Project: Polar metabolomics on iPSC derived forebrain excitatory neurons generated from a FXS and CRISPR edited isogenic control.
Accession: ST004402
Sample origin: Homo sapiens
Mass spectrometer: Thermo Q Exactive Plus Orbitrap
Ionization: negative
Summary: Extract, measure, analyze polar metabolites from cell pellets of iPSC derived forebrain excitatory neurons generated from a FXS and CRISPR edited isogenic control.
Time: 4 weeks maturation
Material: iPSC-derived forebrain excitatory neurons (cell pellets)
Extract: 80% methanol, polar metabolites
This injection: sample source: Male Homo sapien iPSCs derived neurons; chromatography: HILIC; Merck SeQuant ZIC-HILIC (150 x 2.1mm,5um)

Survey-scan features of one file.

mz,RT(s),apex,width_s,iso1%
333.171,113,2.6e5,10,29
311.169,113,6.1e6,9,20
265.148,113,4.2e6,7,12
325.184,113,4.0e6,9,19
309.174,113,4.5e5,7,16
297.153,114,3.5e6,8,16
766.542,114,1.1e6,11,56
750.546,114,3.9e5,14,51
722.514,114,3.0e5,11,-
165.040,114,2.6e5,16,-
283.264,114,4.1e7,9,19
277.145,116,9.1e5,9,27
255.233,117,6.8e7,11,17
536.505,117,1.7e6,9,37
281.249,117,1.1e6,23,21
447.135,117,1.1e6,10,23
564.537,117,6.7e5,9,41
297.244,117,5.6e5,10,23
269.131,117,5.0e5,9,18
269.249,117,3.9e5,13,-
842.556,117,2.7e5,16,55
239.201,117,2.5e5,10,21
299.259,117,4.0e5,13,22
303.233,117,3.2e5,22,23
673.482,117,3.0e5,21,-
820.573,118,1.1e6,23,50
794.556,118,5.9e5,30,50
818.557,118,5.6e5,11,36
846.588,118,3.1e5,23,55
248.080,119,7.8e5,12,39
253.217,119,5.3e5,17,-
374.245,120,2.5e6,10,23
241.217,120,9.8e5,10,15
792.540,120,7.3e5,16,47
252.074,120,2.7e5,7,-
870.588,120,2.6e5,16,-
227.201,120,7.0e6,10,15
236.096,121,5.7e6,8,9
269.212,121,8.3e5,11,-
213.186,121,4.9e5,10,-
205.159,121,4.6e5,17,-
355.168,121,3.5e5,11,21
255.101,121,2.5e5,4,-
385.179,122,3.9e5,10,25
106.040,123,1.5e7,31,-
145.051,123,3.2e6,182,-
83.024,123,3.0e6,40,-
109.039,123,2.7e6,16,-
293.176,123,2.6e6,9,20
131.035,123,1.8e6,14,-
91.029,123,1.8e6,17,-
199.170,123,1.7e6,10,13
271.228,123,5.4e5,13,20
158.046,123,3.8e5,13,-
265.108,123,2.7e5,11,-
269.140,124,8.6e5,9,17
249.149,124,4.8e5,16,17
530.326,124,7.6e5,10,33
237.149,124,4.9e5,10,-
528.310,126,2.8e6,10,26
185.154,126,3.7e5,11,-
211.134,126,2.8e5,13,-
171.138,127,7.6e5,10,13
526.294,127,5.1e5,11,33
763.562,127,2.9e5,19,-
161.060,127,2.7e5,13,-
468.129,127,9.5e7,10,21
937.267,128,2.0e6,9,45
253.145,128,1.4e6,9,13
209.154,128,1.1e6,9,14
134.046,128,6.8e5,19,-
478.294,128,3.7e5,12,28
500.279,129,3.0e6,11,27
157.122,130,1.8e6,10,10
136.050,130,6.4e5,4,-
452.279,133,5.5e5,11,25
221.082,133,5.2e5,7,13
556.326,134,3.7e5,11,28
177.091,134,3.1e5,11,-
143.107,135,5.6e5,11,-
136.050,137,7.9e5,7,-
87.044,137,4.6e5,71,-
199.115,140,8.1e5,10,9
242.176,141,1.3e6,7,14
129.091,144,2.6e5,20,-
185.027,146,7.0e5,9,9
207.012,146,3.1e5,9,-
398.087,146,2.8e6,6,15
171.102,148,3.5e5,13,-
149.060,148,3.4e5,7,-
285.126,148,3.0e5,6,17
215.092,148,2.8e5,12,-
129.055,150,3.3e6,7,6
213.963,150,2.9e6,10,8
917.481,150,4.6e5,9,94
115.075,150,3.4e5,45,-
556.234,150,3.0e5,6,28
283.119,151,5.1e5,9,16
106.040,153,1.4e7,14,6
91.029,153,1.9e6,69,-
